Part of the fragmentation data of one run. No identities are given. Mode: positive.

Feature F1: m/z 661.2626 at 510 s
data:
- [113.0089, 24]
- [161.0612, 32]
- [197.0762, 28]
- [207.0605, 63]
- [225.0737, 100]
- [377.1910, 74]
- [437.2162, 30]
- [549.3423, 31]
- [601.4429, 61]
- [658.4907, 60]

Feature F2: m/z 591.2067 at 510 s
data:
- [165.0621, 48]
- [193.0498, 87]
- [211.0602, 97]
- [281.3004, 56]
- [307.1145, 85]
- [335.2273, 64]
- [419.2435, 85]
- [479.2640, 49]
- [525.2829, 44]
- [531.3583, 100]

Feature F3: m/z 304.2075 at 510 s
data:
- [137.1097, 34]
- [172.2070, 14]
- [212.2353, 100]
- [213.2453, 21]
- [214.8614, 12]
- [217.1019, 23]
- [235.0626, 22]
- [269.1925, 24]
- [285.1956, 22]
- [302.1587, 29]

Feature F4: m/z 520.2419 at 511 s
data:
- [102.9441, 37]
- [149.0932, 100]
- [191.1057, 38]
- [250.1452, 68]
- [251.1481, 40]
- [278.1359, 40]
- [296.1508, 47]
- [297.1501, 44]
- [517.3640, 58]
- [518.3774, 37]

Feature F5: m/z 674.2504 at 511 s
data:
- [208.1378, 71]
- [221.0818, 54]
- [237.1097, 85]
- [293.1692, 55]
- [294.1317, 100]
- [421.2575, 73]
- [535.2398, 46]
- [605.4080, 69]
- [606.8894, 56]
- [642.4089, 53]

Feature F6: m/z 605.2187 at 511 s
data:
- [133.0648, 25]
- [179.0719, 53]
- [197.0831, 26]
- [207.0639, 30]
- [225.0756, 100]
- [381.1527, 36]
- [433.2490, 24]
- [493.2743, 72]
- [494.2841, 39]
- [545.3789, 28]

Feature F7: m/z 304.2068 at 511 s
data:
- [96.1285, 26]
- [212.2366, 100]
- [213.2454, 32]
- [214.2431, 29]
- [217.1020, 23]
- [230.1878, 29]
- [259.1202, 24]
- [264.2133, 25]
- [275.1620, 27]
- [276.1468, 26]

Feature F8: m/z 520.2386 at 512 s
data:
- [106.0242, 41]
- [158.9664, 34]
- [163.1059, 65]
- [175.1105, 46]
- [190.1241, 56]
- [191.1095, 49]
- [250.1439, 100]
- [266.9996, 34]
- [517.3724, 94]
- [518.3716, 59]

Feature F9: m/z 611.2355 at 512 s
data:
- [269.8528, 31]
- [283.2563, 35]
- [349.2945, 30]
- [526.3173, 29]
- [541.2891, 29]
- [576.4025, 30]
- [599.7273, 30]
- [608.4166, 48]
- [609.3394, 100]
- [609.3983, 42]

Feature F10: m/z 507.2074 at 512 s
data:
- [133.0916, 39]
- [258.9536, 49]
- [265.9628, 30]
- [337.1165, 30]
- [371.1644, 35]
- [372.1687, 36]
- [395.2398, 100]
- [439.2510, 43]
- [470.3971, 33]
- [505.3344, 83]

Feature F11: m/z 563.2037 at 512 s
data:
- [155.0859, 41]
- [184.8852, 49]
- [256.1302, 42]
- [420.1957, 44]
- [530.2881, 40]
- [560.4526, 52]
- [560.5102, 46]
- [561.3632, 100]
- [561.4083, 47]
- [561.5011, 52]

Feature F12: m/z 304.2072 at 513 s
data:
- [212.2372, 100]
- [214.2377, 20]
- [257.1122, 6]
- [268.3020, 23]
- [286.1545, 21]
- [287.9485, 23]

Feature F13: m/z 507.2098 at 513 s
data:
- [155.0710, 20]
- [297.1667, 18]
- [329.4067, 17]
- [348.8966, 16]
- [371.1634, 20]
- [378.7129, 18]
- [388.7362, 17]
- [393.2056, 16]
- [505.2465, 17]
- [505.3213, 100]

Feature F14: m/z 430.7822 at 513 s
data:
- [158.0093, 43]
- [158.9636, 100]
- [164.1395, 37]
- [190.1286, 53]
- [277.8427, 41]
- [311.2917, 84]
- [335.7074, 50]
- [428.2132, 50]
- [429.0126, 61]
- [429.2682, 43]

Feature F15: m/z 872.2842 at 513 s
data:
- [226.9507, 39]
- [308.1640, 54]
- [326.1771, 100]
- [336.1524, 35]
- [354.1651, 37]
- [372.1794, 44]
- [486.2915, 36]
- [694.4690, 37]
- [812.5292, 45]
- [813.5457, 51]

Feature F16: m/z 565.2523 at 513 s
data:
- [129.0699, 15]
- [158.9692, 26]
- [216.1793, 13]
- [226.9501, 23]
- [254.0671, 15]
- [298.3495, 13]
- [313.1584, 13]
- [355.1476, 12]
- [476.8074, 15]
- [563.3744, 100]

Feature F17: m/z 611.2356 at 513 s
data:
- [133.0664, 66]
- [161.0687, 65]
- [225.0720, 84]
- [283.2571, 75]
- [469.3531, 61]
- [547.4015, 74]
- [607.3899, 72]
- [608.4019, 100]
- [608.4431, 71]
- [609.3391, 76]

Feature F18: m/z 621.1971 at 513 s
data:
- [125.0187, 68]
- [173.1486, 65]
- [197.9715, 69]
- [199.1156, 60]
- [226.9501, 74]
- [281.9449, 63]
- [618.4078, 77]
- [618.4721, 63]
- [619.3905, 100]
- [619.4464, 85]

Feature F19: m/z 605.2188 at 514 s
data:
- [161.0593, 51]
- [179.0697, 28]
- [189.0542, 19]
- [207.0636, 40]
- [225.0760, 100]
- [226.0792, 19]
- [433.2540, 32]
- [493.2759, 27]
- [545.3810, 48]
- [546.3811, 25]

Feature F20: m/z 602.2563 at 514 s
data:
- [133.0650, 17]
- [161.0588, 40]
- [179.0697, 29]
- [189.0529, 18]
- [207.0633, 44]
- [225.0758, 100]
- [433.2537, 35]
- [493.2753, 31]
- [545.3789, 71]
- [546.3774, 13]

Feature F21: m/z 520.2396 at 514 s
data:
- [131.0833, 23]
- [161.0555, 24]
- [191.1031, 51]
- [208.1351, 31]
- [250.1419, 100]
- [251.1497, 25]
- [278.1374, 32]
- [296.1492, 29]
- [408.2730, 22]
- [517.3679, 50]

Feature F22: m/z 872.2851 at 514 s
data:
- [226.9486, 100]
- [308.1628, 91]
- [326.1689, 71]
- [344.1879, 94]
- [372.1795, 74]
- [373.1770, 59]
- [390.1968, 74]
- [812.5139, 91]
- [813.5270, 60]
- [813.5576, 65]

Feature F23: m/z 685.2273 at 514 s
data:
- [216.1422, 52]
- [216.9173, 44]
- [244.1463, 69]
- [262.1490, 51]
- [516.3165, 79]
- [519.3634, 100]
- [626.4299, 61]
- [628.4525, 94]
- [629.4593, 45]
- [683.5221, 81]

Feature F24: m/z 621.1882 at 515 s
data:
- [128.9524, 52]
- [310.2069, 56]
- [398.2428, 63]
- [482.4912, 55]
- [579.3305, 63]
- [588.3328, 63]
- [598.6944, 61]
- [618.3964, 53]
- [618.4491, 67]
- [619.4333, 100]

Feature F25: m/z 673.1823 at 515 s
data:
- [225.0791, 23]
- [307.1926, 18]
- [493.2526, 25]
- [545.3757, 25]
- [560.7467, 19]
- [589.4279, 25]
- [602.4466, 25]
- [605.4034, 100]
- [606.4071, 28]
- [671.5215, 19]

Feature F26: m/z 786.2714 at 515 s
data:
- [226.9495, 100]
- [272.1638, 39]
- [282.1450, 45]
- [300.1557, 38]
- [318.1706, 35]
- [328.1498, 42]
- [346.1662, 68]
- [554.3347, 37]
- [726.4914, 42]
- [727.5071, 46]

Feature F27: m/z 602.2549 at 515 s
data:
- [133.0647, 24]
- [161.0595, 56]
- [179.0690, 53]
- [189.0541, 38]
- [207.0644, 64]
- [225.0752, 100]
- [433.2559, 33]
- [493.2755, 22]
- [545.3772, 54]
- [600.4178, 21]

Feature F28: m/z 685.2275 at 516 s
data:
- [175.0776, 58]
- [308.1504, 74]
- [404.2077, 45]
- [516.3302, 44]
- [519.3596, 83]
- [520.3664, 66]
- [598.3883, 51]
- [628.4485, 100]
- [629.4507, 74]
- [683.5062, 60]

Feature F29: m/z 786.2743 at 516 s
data:
- [122.0955, 52]
- [254.1572, 65]
- [255.1544, 38]
- [282.1497, 34]
- [300.1584, 100]
- [328.1535, 45]
- [346.1648, 60]
- [364.1708, 33]
- [726.4834, 70]
- [727.5174, 52]

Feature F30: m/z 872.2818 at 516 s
data:
- [226.9504, 92]
- [304.1622, 53]
- [326.1798, 67]
- [344.1814, 91]
- [354.1805, 65]
- [377.2468, 65]
- [605.3992, 71]
- [752.5030, 90]
- [812.5162, 100]
- [814.5786, 75]

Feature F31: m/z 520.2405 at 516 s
data:
- [110.0644, 55]
- [122.1646, 53]
- [152.1113, 60]
- [181.1295, 55]
- [184.8935, 100]
- [250.1431, 83]
- [278.1353, 85]
- [296.1525, 83]
- [488.3105, 55]
- [517.3632, 85]

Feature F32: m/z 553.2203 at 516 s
data:
- [98.0977, 23]
- [107.9677, 30]
- [298.3407, 22]
- [326.3007, 21]
- [337.8663, 25]
- [385.1700, 21]
- [474.1302, 27]
- [550.6235, 100]
- [551.3524, 28]
- [551.6367, 38]

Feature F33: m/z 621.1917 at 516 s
data:
- [196.1361, 60]
- [237.0507, 73]
- [243.1692, 82]
- [340.1640, 64]
- [553.3069, 68]
- [553.4193, 60]
- [584.3817, 66]
- [585.8693, 62]
- [618.3875, 62]
- [619.4266, 100]

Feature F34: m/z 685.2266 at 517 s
data:
- [107.9636, 54]
- [160.9704, 38]
- [216.1367, 45]
- [244.1302, 42]
- [335.2246, 45]
- [516.3145, 42]
- [519.3654, 100]
- [520.3084, 39]
- [520.3578, 66]
- [683.4872, 50]

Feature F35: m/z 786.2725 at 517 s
data:
- [122.0968, 90]
- [254.1544, 59]
- [272.1673, 42]
- [282.1506, 53]
- [300.1583, 69]
- [346.1656, 100]
- [554.3416, 78]
- [614.3628, 42]
- [726.4867, 57]
- [727.5023, 56]

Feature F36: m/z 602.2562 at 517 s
data:
- [161.0574, 18]
- [179.0708, 28]
- [207.0647, 49]
- [225.0750, 100]
- [321.1322, 16]
- [433.2540, 22]
- [490.3139, 20]
- [493.2773, 17]
- [545.3789, 28]
- [600.4206, 33]

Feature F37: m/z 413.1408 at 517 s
data:
- [107.9677, 83]
- [144.0926, 100]
- [150.1272, 48]
- [175.1450, 98]
- [302.1318, 74]
- [323.1699, 76]
- [371.1641, 69]
- [372.1660, 74]
- [396.2878, 95]
- [399.1655, 83]

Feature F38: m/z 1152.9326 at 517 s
data:
- [196.8197, 27]
- [221.0794, 27]
- [226.9496, 42]
- [227.9576, 30]
- [233.0840, 28]
- [420.8817, 29]
- [755.4684, 29]
- [759.5535, 28]
- [819.9724, 27]
- [1151.2815, 100]

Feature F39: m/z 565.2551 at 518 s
data:
- [147.1234, 17]
- [158.9639, 47]
- [173.0756, 17]
- [184.8882, 17]
- [226.9496, 49]
- [281.2910, 26]
- [310.3145, 16]
- [562.5650, 17]
- [563.3795, 100]
- [563.4904, 19]

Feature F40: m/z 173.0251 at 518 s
data:
- [115.0495, 48]
- [115.0708, 45]
- [117.0735, 46]
- [132.0698, 43]
- [143.0552, 48]
- [156.0816, 48]
- [157.0938, 42]
- [159.0895, 100]
- [160.1023, 44]
- [161.1119, 41]

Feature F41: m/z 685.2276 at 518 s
data:
- [328.0973, 55]
- [335.2115, 100]
- [371.1601, 90]
- [407.2380, 73]
- [440.2017, 61]
- [458.5381, 54]
- [514.3113, 67]
- [519.3660, 77]
- [545.3677, 54]
- [626.4323, 63]

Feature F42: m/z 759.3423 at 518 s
data:
- [226.9506, 32]
- [406.1945, 30]
- [423.1996, 64]
- [535.3229, 70]
- [536.3050, 35]
- [606.3801, 30]
- [647.4512, 100]
- [648.4520, 43]
- [756.5212, 31]
- [757.0191, 34]

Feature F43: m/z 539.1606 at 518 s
data:
- [282.2751, 17]
- [441.2165, 64]
- [442.2213, 20]
- [495.3995, 13]
- [496.3391, 13]
- [497.2759, 100]
- [498.2783, 59]
- [499.2850, 16]
- [537.3361, 17]
- [537.4120, 29]

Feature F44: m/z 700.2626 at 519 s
data:
- [165.0590, 36]
- [226.9500, 68]
- [228.1369, 39]
- [256.1312, 48]
- [274.1471, 68]
- [320.1522, 91]
- [416.2005, 100]
- [417.1957, 36]
- [528.3276, 73]
- [588.3484, 53]

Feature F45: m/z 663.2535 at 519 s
data:
- [225.0717, 32]
- [252.8761, 36]
- [383.1355, 98]
- [439.1947, 77]
- [440.2075, 33]
- [495.2605, 100]
- [496.2683, 55]
- [497.2857, 36]
- [551.3316, 56]
- [661.4639, 49]

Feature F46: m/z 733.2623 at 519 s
data:
- [128.9526, 66]
- [183.0632, 93]
- [234.0847, 71]
- [243.0638, 66]
- [297.0951, 78]
- [335.1939, 66]
- [473.2208, 64]
- [561.3489, 100]
- [621.3647, 70]
- [731.1328, 64]

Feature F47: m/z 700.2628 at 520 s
data:
- [228.1375, 51]
- [246.1482, 70]
- [256.1295, 81]
- [274.1439, 36]
- [292.1539, 49]
- [302.1366, 58]
- [320.1466, 100]
- [416.2033, 53]
- [528.3254, 98]
- [640.4547, 97]

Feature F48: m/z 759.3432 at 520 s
data:
- [226.9539, 61]
- [293.0627, 48]
- [423.1974, 100]
- [440.2031, 50]
- [517.3150, 61]
- [535.3204, 95]
- [647.4479, 57]
- [649.4534, 53]
- [757.0224, 95]
- [757.5339, 84]

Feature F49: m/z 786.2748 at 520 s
data:
- [122.0966, 100]
- [123.0985, 16]
- [282.1419, 9]
- [300.1589, 15]
- [301.1586, 10]
- [318.1701, 21]
- [328.1558, 10]
- [346.1622, 14]
- [554.3561, 10]
- [726.4870, 15]

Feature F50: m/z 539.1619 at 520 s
data:
- [129.9899, 28]
- [171.0731, 19]
- [184.8881, 24]
- [197.1213, 23]
- [256.2802, 28]
- [283.8869, 19]
- [442.2181, 22]
- [497.2792, 100]
- [498.2851, 42]
- [537.3969, 62]

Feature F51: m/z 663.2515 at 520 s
data:
- [251.0536, 24]
- [327.0757, 49]
- [383.1413, 63]
- [439.2039, 42]
- [440.2095, 30]
- [495.2669, 100]
- [496.2659, 52]
- [551.3242, 74]
- [607.3890, 26]
- [608.3998, 25]

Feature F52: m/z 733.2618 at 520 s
data:
- [177.0942, 54]
- [205.0972, 54]
- [218.1181, 60]
- [226.9530, 75]
- [279.0827, 53]
- [562.3388, 64]
- [673.4541, 65]
- [674.4476, 98]
- [688.4510, 100]
- [731.5114, 89]

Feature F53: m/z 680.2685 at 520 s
data:
- [327.0717, 22]
- [383.1396, 52]
- [439.1995, 100]
- [495.2636, 78]
- [496.2672, 43]
- [519.3566, 31]
- [551.3287, 39]
- [607.3887, 43]
- [608.3844, 34]
- [677.4863, 31]

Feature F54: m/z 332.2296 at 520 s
data:
- [132.0720, 47]
- [197.9745, 30]
- [198.1370, 33]
- [239.2344, 57]
- [240.2703, 100]
- [273.1653, 33]
- [274.1399, 39]
- [301.1534, 33]
- [330.1842, 37]
- [330.2131, 37]

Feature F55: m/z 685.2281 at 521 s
data:
- [407.2437, 48]
- [519.3669, 100]

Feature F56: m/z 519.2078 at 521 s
data:
- [97.1028, 7]
- [270.3142, 8]
- [277.1250, 7]
- [295.1111, 22]
- [407.2378, 100]
- [408.2407, 24]
- [440.5161, 7]
- [500.1905, 9]
- [500.3819, 7]
- [517.3713, 25]

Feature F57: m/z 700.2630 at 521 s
data:
- [226.9515, 53]
- [256.1339, 74]
- [274.1433, 86]
- [275.1434, 37]
- [302.1408, 35]
- [320.1495, 89]
- [416.2096, 38]
- [528.3269, 86]
- [640.4523, 100]
- [641.4667, 35]

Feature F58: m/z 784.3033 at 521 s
data:
- [107.0728, 8]
- [122.0966, 100]
- [123.0986, 14]
- [124.0888, 7]
- [226.9524, 5]
- [254.1499, 8]
- [300.1517, 5]
- [346.1660, 7]
- [685.4329, 6]
- [782.5214, 4]

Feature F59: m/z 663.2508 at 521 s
data:
- [327.0806, 30]
- [383.1401, 50]
- [439.2016, 62]
- [440.2067, 32]
- [495.2643, 100]
- [496.2676, 33]
- [497.2756, 20]
- [551.3287, 53]
- [552.3269, 32]
- [607.3908, 31]

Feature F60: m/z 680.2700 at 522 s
data:
- [383.1439, 42]
- [384.1365, 26]
- [439.2036, 77]
- [440.2128, 34]
- [495.2663, 100]
- [496.2668, 54]
- [551.3264, 89]
- [552.3268, 30]
- [607.3893, 48]
- [608.3969, 34]

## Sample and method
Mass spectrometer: maXis
Preparation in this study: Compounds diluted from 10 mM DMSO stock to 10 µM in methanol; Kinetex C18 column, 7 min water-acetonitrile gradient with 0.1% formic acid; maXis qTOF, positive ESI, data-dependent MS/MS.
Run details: run type: standard; method: Bruker maXis qTOF, positive ESI, C18 reversed phase LC-MS/MS; material: natural product library compound MLS001158986
Project: NIH Natural Products Library
Accession: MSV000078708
